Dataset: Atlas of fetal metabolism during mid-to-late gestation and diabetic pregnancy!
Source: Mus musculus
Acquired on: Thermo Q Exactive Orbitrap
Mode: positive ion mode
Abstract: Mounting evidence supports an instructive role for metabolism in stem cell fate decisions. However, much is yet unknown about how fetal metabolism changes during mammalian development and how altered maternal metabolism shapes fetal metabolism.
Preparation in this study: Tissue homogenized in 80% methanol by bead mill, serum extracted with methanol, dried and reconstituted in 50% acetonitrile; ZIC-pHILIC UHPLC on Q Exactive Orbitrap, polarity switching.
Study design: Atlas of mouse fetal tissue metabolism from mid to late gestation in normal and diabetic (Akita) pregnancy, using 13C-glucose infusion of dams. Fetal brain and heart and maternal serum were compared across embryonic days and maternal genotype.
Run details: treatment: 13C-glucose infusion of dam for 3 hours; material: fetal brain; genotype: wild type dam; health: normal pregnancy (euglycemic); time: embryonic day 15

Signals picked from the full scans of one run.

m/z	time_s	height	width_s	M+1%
216.066	734	1.2e4	87	-
445.163	734	1.2e4	70	-
250.050	737	1.3e5	69	6
251.134	737	7.1e4	17	-
209.074	737	7.0e4	14	-
84.081	737	5.4e4	14	-
399.143	737	4.3e4	120	-
267.112	737	4.1e4	20	-
289.052	737	4.0e4	14	-
231.069	737	3.1e4	14	-
266.078	737	3.0e4	14	-
267.058	737	1.9e4	14	-
147.064	741	2.1e5	20	-
147.159	741	1.9e5	13	7
194.138	741	1.6e5	30	-
147.105	741	1.5e5	23	-
315.199	741	1.2e5	13	-
315.187	741	7.7e4	16	-
212.012	741	7.4e4	17	-
337.181	741	7.1e4	13	-
185.068	741	7.0e4	13	-
212.174	741	6.4e4	16	-
210.108	741	4.9e4	20	-
340.189	741	4.4e4	16	-
337.168	741	3.7e4	13	-
267.071	741	3.7e4	14	-
423.181	741	3.6e4	20	-
226.085	741	3.6e4	20	-
207.091	741	2.3e4	27	-
171.099	741	1.4e4	146	-
288.131	741	1.3e4	13	-
173.128	741	8.6e3	127	-
147.118	744	2.0e5	30	-
147.108	744	2.0e5	20	-
152.047	744	1.1e5	899	-
212.105	744	9.7e4	100	-
147.086	744	7.3e4	16	-
147.125	744	6.2e4	27	-
512.146	744	5.3e4	33	-
317.217	744	5.0e4	16	-
636.254	744	2.2e4	13	-
202.143	744	1.1e4	113	-
262.143	744	1.1e4	466	-
225.122	744	1.0e4	134	-
130.046	744	1.0e4	13	-
191.102	747	1.9e5	27	9
490.164	747	1.7e5	33	20
84.081	747	1.4e5	23	-
129.102	747	8.8e4	27	-
260.171	747	4.5e4	30	-
212.050	747	3.1e4	37	-
168.068	747	3.0e4	61	-
506.128	747	2.9e4	30	-
204.134	747	2.8e4	20	-
833.208	747	2.7e4	23	-
957.331	747	2.2e4	16	-
112.076	747	2.1e4	40	-
74.024	747	1.5e4	30	-
157.086	747	1.2e4	95	-
194.079	747	1.1e4	16	-
225.089	747	1.1e4	27	-
536.163	747	9.8e3	102	-
200.164	747	9.4e3	96	-
147.093	750	1.8e5	20	-
322.136	750	5.7e4	13	-
276.195	750	5.6e4	595	-
621.443	750	5.1e4	20	-
147.122	750	4.8e4	20	-
321.925	750	3.9e4	23	-
322.039	750	3.5e4	17	-
490.149	750	3.4e4	33	31
935.354	750	3.3e4	16	-
385.243	750	3.0e4	26	-
827.196	750	2.0e4	20	-
166.049	750	1.2e4	64	-
271.226	750	1.1e4	150	-
130.102	750	1.1e4	16	-
118.052	750	1.1e4	47	-
142.122	750	1.1e4	43	-
200.128	750	1.1e4	190	-
279.100	750	7.7e3	107	-
276.070	754	1.7e5	20	-
194.044	754	1.3e5	20	-
212.055	754	1.0e5	20	12
286.055	754	1.0e5	23	-
986.193	754	9.6e4	17	47
212.060	754	9.4e4	47	-
258.060	754	8.9e4	20	-
679.268	754	7.7e4	20	32
212.081	754	6.2e4	54	-
811.222	754	5.9e4	20	33
212.136	754	5.7e4	23	-
981.239	754	4.3e4	17	-
130.049	754	3.8e4	26	-
80.518	754	3.2e4	17	-
212.111	754	3.2e4	54	-
240.049	754	3.2e4	17	-
828.086	754	2.5e4	50	-
73.352	754	2.4e4	13	-
129.017	754	2.3e4	17	-
146.971	754	2.2e4	23	-
176.034	754	2.0e4	13	-
216.631	754	2.0e4	20	-
439.209	754	1.5e4	23	-
224.128	754	1.5e4	126	-
933.832	754	1.5e4	72	-
262.050	754	1.4e4	26	-
114.055	754	1.2e4	761	-
236.112	754	1.1e4	151	-
187.096	754	1.1e4	342	-
394.188	754	1.0e4	78	-
185.153	754	8.3e3	107	-
251.159	757	2.0e5	26	20
492.181	757	1.4e5	17	25
213.094	757	9.4e4	74	-
147.134	757	8.9e4	33	17
257.179	757	8.8e4	23	-
353.118	757	8.1e4	20	-
174.123	757	7.1e4	23	-
533.163	757	7.0e4	20	18
687.109	757	7.0e4	26	25
681.099	757	6.5e4	17	37
73.902	757	6.0e4	17	-
322.015	757	5.8e4	23	-
212.074	757	5.7e4	30	-
322.092	757	5.0e4	23	-
322.231	757	4.5e4	20	-
643.143	757	4.4e4	17	-
367.133	757	4.4e4	23	-
709.932	757	4.3e4	17	-
571.119	757	4.2e4	20	-
322.101	757	3.4e4	20	-
621.567	757	3.3e4	30	-
876.212	757	3.0e4	17	-
380.190	757	2.8e4	530	-
322.118	757	2.7e4	20	-
186.123	757	1.9e4	64	-
147.080	757	1.6e4	23	-
310.086	757	1.2e4	36	-
254.169	757	1.2e4	17	-
226.107	757	1.1e4	181	-
180.101	757	9.8e3	216	-
212.177	761	8.9e4	40	-
385.071	761	8.5e4	26	22
212.014	761	8.0e4	33	-
212.117	761	5.5e4	30	-
401.049	761	3.8e4	30	-
177.102	761	3.5e4	44	-
160.075	761	3.4e4	36	-
382.199	761	3.4e4	43	-
212.067	761	2.7e4	26	-
123.594	761	2.7e4	17	-
621.192	761	2.5e4	47	-
193.133	761	2.4e4	113	-
247.177	761	2.4e4	20	-
342.201	761	2.3e4	26	-
212.120	761	1.9e4	34	-
150.076	761	1.7e4	27	-
198.123	761	1.3e4	261	-
384.220	761	1.2e4	206	-
104.043	761	1.2e4	44	-
206.102	761	1.1e4	111	-
164.092	761	1.0e4	17	-
277.198	761	1.0e4	359	-
212.130	764	7.9e4	38	-
229.154	764	4.0e4	26	-
492.139	764	2.5e4	26	-
128.070	764	1.7e4	99	-
219.047	764	1.3e4	99	-
366.039	767	1.1e5	20	16
407.053	767	3.7e4	20	-
382.013	767	1.6e4	13	-
464.017	767	1.4e4	17	-
165.070	767	1.0e4	34	-
274.175	767	9.3e3	17	-
354.284	767	8.9e3	69	-
388.021	771	3.3e4	17	-
188.175	771	2.4e4	81	-
423.030	771	1.6e4	17	-
266.078	771	1.4e4	24	-
289.053	771	1.2e4	24	-
267.058	771	9.7e3	17	-
175.090	774	1.5e5	332	-
191.076	774	8.2e4	24	-
190.049	774	2.5e4	502	-
231.069	774	2.3e4	24	-
175.084	774	2.2e4	13	-
300.194	774	1.9e4	74	-
280.262	774	1.0e4	79	-
267.071	774	9.8e3	20	-
175.126	777	1.7e5	30	-
158.092	777	1.5e5	30	-
146.165	777	1.4e5	486	-
175.181	777	1.3e5	27	8
175.142	777	1.2e5	20	11
175.109	777	8.5e4	27	-
235.097	777	1.6e4	21	-
249.066	777	1.5e4	24	-
368.195	777	1.5e4	17	-
343.205	777	1.3e4	14	-
483.990	777	1.1e4	58	-
87.079	777	9.6e3	24	-
169.086	777	8.8e3	93	-
206.139	777	7.5e3	38	-
596.289	777	7.1e3	31	-
349.229	781	9.3e4	17	-
238.114	781	8.2e4	24	-
219.108	781	4.9e4	27	-
371.211	781	4.5e4	17	-
70.065	781	4.0e4	20	-
178.128	781	3.8e4	27	-
295.077	781	3.5e4	27	-
254.091	781	3.2e4	24	-
130.097	781	2.6e4	27	-
317.058	781	2.5e4	21	-
165.067	781	2.5e4	305	-
277.072	781	2.0e4	24	-
408.187	781	1.8e4	21	-
313.074	781	1.2e4	24	-
240.112	781	1.1e4	20	-
216.123	781	1.0e4	275	-
201.148	781	6.5e3	31	-
219.082	784	1.3e5	24	9
175.055	784	1.2e5	14	9
175.129	784	6.3e4	30	-
257.152	784	5.8e4	30	-
237.080	784	4.8e4	27	-
213.074	784	2.8e4	24	-
259.074	784	1.9e4	24	-
212.070	784	1.8e4	37	-
284.196	784	1.8e4	44	-
235.056	784	1.7e4	17	-
179.090	784	1.7e4	27	-
253.095	784	1.7e4	34	-
178.986	784	1.3e4	223	-
317.046	784	1.2e4	27	-
428.035	784	1.2e4	72	-
393.193	784	1.1e4	14	-
73.063	784	1.1e4	31	-
295.118	784	1.0e4	20	-
187.107	784	8.9e3	185	-
217.081	784	8.9e3	31	-
279.100	784	8.3e3	357	-
214.179	784	7.3e3	118	-
171.088	784	7.2e3	24	-
284.294	784	6.8e3	21	-
213.064	784	6.6e3	24	-
175.143	788	1.2e5	10	-
255.097	788	8.4e4	34	14
175.125	788	7.4e4	37	-
175.099	788	4.2e4	20	-
288.252	788	8.6e3	309	-
391.051	788	8.2e3	20	-
166.064	791	3.4e4	319	-
124.043	791	1.2e4	48	-
138.055	791	6.9e3	340	-
618.072	794	1.5e4	31	-
229.199	794	9.9e3	219	-
336.914	794	7.5e3	17	-
234.917	794	6.5e3	62	-
392.286	794	6.3e3	28	-
299.257	798	7.2e3	17	-
154.086	798	6.9e3	220	-
163.032	801	2.4e4	305	-
201.972	801	1.8e4	217	-
222.920	801	1.3e4	299	-
354.034	801	1.2e4	227	-
164.008	801	1.2e4	76	-
239.932	801	1.1e4	289	-
177.054	801	7.8e3	354	-
123.040	805	1.3e5	510	-
332.053	805	9.6e3	213	-
215.016	805	9.4e3	146	-
186.911	805	8.5e3	182	-
82.014	805	7.5e3	295	-
240.170	805	6.9e3	305	-
149.059	805	6.5e3	88	-
128.082	805	6.0e3	130	-
218.895	805	5.7e3	28	-
240.924	805	5.6e3	28	-
164.066	808	2.1e5	443	5
217.949	808	1.6e4	268	-
193.001	808	1.1e4	227	-
96.958	808	1.1e4	302	-
202.143	808	1.1e4	367	-
134.081	808	9.3e3	302	-
208.190	808	9.3e3	227	-
156.990	808	8.5e3	295	-
174.149	808	7.4e3	77	-
180.904	808	7.3e3	213	-
124.004	808	7.3e3	292	-
197.153	808	7.3e3	247	-
115.095	808	7.0e3	326	-
382.199	808	6.5e3	73	-
218.102	808	6.2e3	24	-
451.118	812	1.4e5	17	21
473.100	812	6.3e4	17	17
189.164	812	3.0e4	17	-
252.162	812	2.9e4	24	23
212.108	812	2.3e4	265	-
218.984	812	1.6e4	257	-
189.141	812	1.4e4	31	-
175.059	812	9.3e3	44	-
117.102	812	9.1e3	340	-
354.022	812	7.3e3	172	-
331.001	812	6.7e3	28	-
232.117	812	6.1e3	282	-
118.091	812	5.9e3	49	-
190.131	815	6.4e4	24	-
212.176	815	5.7e4	17	-
211.116	815	5.4e4	28	-
400.222	815	4.8e4	24	-
275.090	815	3.0e4	282	-
242.999	815	1.4e4	216	-
233.098	815	1.4e4	28	-
220.925	815	1.4e4	213	-
252.129	815	1.4e4	24	-
495.083	815	1.3e4	17	-
251.096	815	1.0e4	21	-
233.124	815	8.4e3	14	-
445.163	815	7.4e3	59	-
195.974	815	6.9e3	241	-
181.122	815	5.4e3	234	-
205.004	815	5.4e3	56	-
144.113	819	4.3e4	28	-
189.125	819	3.6e4	21	-
212.015	819	3.2e4	38	-
189.105	819	2.6e4	28	-
189.161	819	2.1e4	28	-
223.954	819	1.9e4	288	-
125.038	819	1.8e4	436	-
124.041	819	1.7e4	336	-
172.108	819	1.5e4	14	-
189.122	819	1.5e4	52	-
162.112	819	8.0e3	364	-
153.127	819	6.2e3	337	-
153.050	819	5.2e3	28	-
210.060	819	5.2e3	28	-
142.948	822	6.7e4	306	-
203.006	822	3.9e4	220	-
189.066	822	2.7e4	24	-
291.068	822	1.8e4	271	-
189.151	822	9.1e3	14	-
244.033	822	7.3e3	206	-
200.128	825	8.4e3	327	-
201.112	829	9.9e3	333	-
103.087	829	6.3e3	268	-
110.060	829	5.6e3	119	-
323.169	829	4.9e3	21	-
469.019	833	1.2e4	25	-
621.693	833	1.1e4	105	-
158.922	833	7.2e3	189	-
278.861	833	6.4e3	18	-
274.958	836	8.7e4	28	-
262.887	836	8.4e4	28	-
279.914	836	4.9e4	28	-
284.869	836	4.4e4	28	-
306.851	836	1.6e4	25	-
325.895	836	1.4e4	25	-
344.927	836	1.0e4	21	-
360.905	836	9.5e3	21	-
300.843	836	8.0e3	18	-
320.927	836	7.4e3	28	-
91.054	836	4.5e3	32	-
366.910	839	1.1e4	28	-
473.975	839	9.2e3	25	-
277.094	839	5.7e3	127	-
212.069	843	9.5e3	78	-
76.040	847	4.4e3	21	-
194.997	847	4.1e3	25	-
212.137	850	1.9e4	81	-
104.059	850	5.1e3	25	-
394.188	850	4.4e3	28	-
200.201	854	5.0e3	91	-
118.082	854	4.7e3	25	-
386.817	857	1.2e4	24	-
337.898	861	1.6e5	24	-
354.924	861	1.1e5	24	-
359.879	861	4.4e4	24	-
342.853	861	4.1e4	24	-
364.835	861	3.5e4	24	-
400.894	861	2.0e4	24	-
405.849	861	1.1e4	24	-
179.010	861	7.1e3	226	-
468.857	861	6.0e3	21	-
227.200	861	4.1e3	46	-
137.980	864	4.4e3	28	-
154.990	868	1.3e4	125	-
165.030	868	4.9e3	32	-
133.086	868	4.8e3	35	-
245.149	868	4.0e3	32	-
212.176	871	4.9e4	28	-
340.040	871	4.9e3	35	-
284.294	871	4.8e3	39	-
213.123	871	4.7e3	81	-
111.117	871	4.0e3	39	-
118.120	874	5.6e3	18	-
276.092	874	4.5e3	63	-
274.273	874	4.3e3	35	-
104.099	878	5.1e3	18	-
